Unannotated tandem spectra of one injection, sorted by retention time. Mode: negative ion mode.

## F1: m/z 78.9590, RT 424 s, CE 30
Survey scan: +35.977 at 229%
78.9591,100 | 67.4774,2

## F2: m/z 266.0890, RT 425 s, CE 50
202.0788,100 | 203.0873,82 | 201.0714,49 | 134.0479,7 | 115.0046,4

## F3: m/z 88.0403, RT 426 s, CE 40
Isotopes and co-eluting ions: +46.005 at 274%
88.0404,100 | 63.8291,7 | 51.4514,7

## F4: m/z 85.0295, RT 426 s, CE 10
85.0295,100 | 57.9934,17

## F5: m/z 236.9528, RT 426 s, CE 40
116.9287,100 | 59.0139,37 | 202.0788,10 | 203.0866,10 | 201.0715,4 | 162.9160,4 | 60.0173,3 | 99.9258,3 | 100.9340,3 | 177.9028,2 | 133.9680,2 | 178.9111,2 | 177.9587,1 | 187.9241,1

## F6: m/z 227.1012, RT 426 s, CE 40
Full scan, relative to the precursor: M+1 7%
145.0985,100 | 202.0788,23 | 203.0869,23 | 201.0711,11 | 59.0140,4 | 227.1021,1 | 222.2018,1

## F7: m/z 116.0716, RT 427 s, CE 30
99.9259,100 | 116.0717,34

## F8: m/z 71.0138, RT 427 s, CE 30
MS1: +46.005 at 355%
71.0141,100 | 54.9748,31

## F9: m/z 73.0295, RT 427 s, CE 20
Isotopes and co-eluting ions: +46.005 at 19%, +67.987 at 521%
72.6338,100

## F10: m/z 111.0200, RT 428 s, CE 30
111.0202,100 | 64.0153,13

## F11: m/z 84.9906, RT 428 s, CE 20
50.7789,100 | 59.2171,96 | 55.2209,86

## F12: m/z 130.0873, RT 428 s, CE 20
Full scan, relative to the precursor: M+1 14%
130.0875,100 | 130.0410,3 | 130.0519,2

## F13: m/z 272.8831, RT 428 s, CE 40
116.9284,100 | 272.8830,25 | 202.0788,9 | 203.0866,7 | 201.0710,4 | 254.8731,4 | 236.8618,3 | 99.9261,1

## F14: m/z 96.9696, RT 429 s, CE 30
78.9591,100 | 96.9696,71 | 58.3084,2 | 55.7545,2 | 52.2305,2

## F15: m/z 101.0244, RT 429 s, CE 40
83.9311,100

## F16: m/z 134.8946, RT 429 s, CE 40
134.8947,100 | 99.9258,4 | 66.0098,3 | 108.0315,1 | 93.0208,1

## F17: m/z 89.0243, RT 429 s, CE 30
89.0245,100

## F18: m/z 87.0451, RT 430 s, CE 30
87.0454,100 | 84.3367,29 | 63.4114,25

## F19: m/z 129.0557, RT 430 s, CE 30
129.0390,100 | 129.0556,96 | 129.0203,85 | 129.0932,78

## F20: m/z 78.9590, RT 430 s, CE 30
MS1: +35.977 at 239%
78.9591,100 | 52.8932,2 | 54.0696,2

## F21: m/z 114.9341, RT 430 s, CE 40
114.9342,100 | 97.9314,21 | 71.0140,2 | 99.9257,1 | 84.9388,1

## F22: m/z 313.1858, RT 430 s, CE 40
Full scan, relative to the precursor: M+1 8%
145.0983,100 | 202.0788,60 | 203.0869,58 | 201.0715,30 | 313.1835,9 | 114.9343,5 | 218.8997,2 | 51.0493,2

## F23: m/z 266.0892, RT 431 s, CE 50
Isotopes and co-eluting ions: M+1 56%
202.0788,100 | 203.0869,99 | 201.0715,52 | 134.0476,5 | 96.9693,4 | 171.1316,3

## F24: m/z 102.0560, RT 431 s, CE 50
50.7631,100

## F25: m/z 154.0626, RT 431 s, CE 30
154.0628,100 | 72.4153,46 | 65.8237,39 | 71.7466,37 | 66.0570,33

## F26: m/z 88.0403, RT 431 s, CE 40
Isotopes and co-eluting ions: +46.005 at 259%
88.0405,100 | 53.4514,11 | 80.5600,10 | 75.9720,10

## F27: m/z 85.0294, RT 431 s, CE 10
84.9907,100 | 85.0043,63 | 84.9513,19 | 85.0295,12

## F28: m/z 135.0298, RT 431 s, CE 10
135.0305,100 | 108.0316,98

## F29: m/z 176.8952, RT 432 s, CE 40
176.8954,100 | 76.9702,24 | 159.8934,17 | 94.9810,6 | 59.0140,4

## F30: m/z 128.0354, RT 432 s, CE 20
128.0354,100 | 99.9943,4

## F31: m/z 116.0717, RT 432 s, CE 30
99.9259,100 | 116.0718,33

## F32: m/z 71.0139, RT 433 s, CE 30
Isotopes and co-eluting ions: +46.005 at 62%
71.0142,100

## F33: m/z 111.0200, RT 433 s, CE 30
111.0203,100 | 94.0235,12

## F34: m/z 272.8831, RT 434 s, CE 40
116.9287,100 | 272.8835,25 | 202.0788,11 | 203.0874,10 | 201.0716,5 | 254.8728,4 | 236.8628,3 | 99.9262,1

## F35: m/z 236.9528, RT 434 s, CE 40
116.9286,100 | 59.0139,45 | 202.0788,15 | 203.0870,14 | 201.0713,7 | 162.9160,4 | 60.0172,3 | 99.9259,3 | 133.9678,3 | 177.9035,3 | 100.9335,2 | 177.9580,2 | 178.9109,1 | 144.9055,1

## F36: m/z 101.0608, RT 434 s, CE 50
101.0609,100 | 84.1015,5

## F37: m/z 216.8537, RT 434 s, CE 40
199.8512,100 | 116.9287,77 | 216.8540,68 | 202.0788,52 | 203.0871,49 | 59.0139,38 | 201.0716,25 | 174.9923,11 | 99.9263,5 | 96.9696,3 | 199.8267,2 | 199.8758,2

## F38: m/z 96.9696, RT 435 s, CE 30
78.9591,100 | 96.9696,64 | 52.0645,2 | 53.7398,2

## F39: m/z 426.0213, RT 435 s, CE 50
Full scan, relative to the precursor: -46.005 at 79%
202.0788,100 | 203.0871,98 | 201.0717,47 | 202.1031,4 | 116.9289,3 | 199.8522,3 | 203.0526,3 | 331.7204,3 | 89.0191,2

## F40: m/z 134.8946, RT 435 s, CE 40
134.8948,100 | 99.9259,4 | 66.0098,3 | 108.0317,2 | 93.0207,1

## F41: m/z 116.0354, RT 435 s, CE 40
99.9258,100

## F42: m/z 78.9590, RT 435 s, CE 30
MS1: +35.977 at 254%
78.9591,100 | 50.7802,3

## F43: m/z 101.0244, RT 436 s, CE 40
73.0295,100 | 101.0242,92

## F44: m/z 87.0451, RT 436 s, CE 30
87.0454,100 | 69.2009,27 | 56.1139,25

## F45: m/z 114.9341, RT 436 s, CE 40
114.9342,100 | 97.9314,20 | 99.9259,1 | 84.9381,1 | 63.0590,1

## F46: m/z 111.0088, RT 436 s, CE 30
68.0255,100 | 111.0102,88

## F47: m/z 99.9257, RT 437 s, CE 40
99.9260,100 | 57.1044,2 | 81.6165,2 | 76.1794,2

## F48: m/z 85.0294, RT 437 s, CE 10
85.0295,100 | 57.9932,21 | 66.9619,17

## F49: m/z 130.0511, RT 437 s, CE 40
110.4525,100 | 53.9752,87

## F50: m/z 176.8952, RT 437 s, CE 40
176.8953,100 | 76.9699,19 | 159.8927,18 | 149.0606,3

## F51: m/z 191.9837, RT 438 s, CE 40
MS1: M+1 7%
59.0139,100 | 132.9708,19 | 174.9018,10 | 176.9612,8 | 88.9812,8 | 156.2011,7 | 141.1129,6

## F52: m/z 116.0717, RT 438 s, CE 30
99.9259,100 | 116.0719,31

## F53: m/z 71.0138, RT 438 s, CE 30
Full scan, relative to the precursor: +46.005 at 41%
71.0141,100 | 54.4294,25

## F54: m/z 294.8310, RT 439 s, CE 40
202.0788,100 | 203.0865,85 | 276.8215,73 | 201.0718,45 | 116.9286,21 | 259.8186,20 | 294.8314,14 | 194.9061,11 | 176.8965,10 | 238.2143,4 | 141.0384,4 | 96.0813,4

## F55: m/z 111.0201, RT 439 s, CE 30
111.0202,100 | 111.0004,28 | 111.0298,21 | 111.0117,16

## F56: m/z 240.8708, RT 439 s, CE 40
240.8705,100 | 202.0788,76 | 203.0867,70 | 201.0709,38 | 162.8933,14 | 59.0138,10 | 225.0256,6 | 222.8605,5 | 202.0563,5 | 112.0658,3 | 218.1788,3 | 51.9674,3 | 197.1533,3 | 148.9803,2

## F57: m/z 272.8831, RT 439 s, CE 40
116.9286,100 | 272.8831,25 | 203.0865,11 | 202.0788,11 | 201.0712,5 | 254.8722,4 | 236.8620,3

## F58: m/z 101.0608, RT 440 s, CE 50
101.0608,100 | 59.0138,6

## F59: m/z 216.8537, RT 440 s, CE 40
199.8513,100 | 116.9287,88 | 216.8539,70 | 202.0788,32 | 203.0869,32 | 59.0139,31 | 201.0717,14 | 174.9928,9 | 99.9258,5 | 199.8764,2

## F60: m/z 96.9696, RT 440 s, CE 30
78.9592,100 | 96.9697,63 | 51.5365,2 | 89.2008,2

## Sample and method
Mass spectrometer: Thermo Orbitrap Exploris 120
Run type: pooled QC
Sample: chromatography: HILIC; Atlantis Premier BEH Z-HILIC Column (2.1 × 100 mm, 1.7 μm); material: Colon
Dataset: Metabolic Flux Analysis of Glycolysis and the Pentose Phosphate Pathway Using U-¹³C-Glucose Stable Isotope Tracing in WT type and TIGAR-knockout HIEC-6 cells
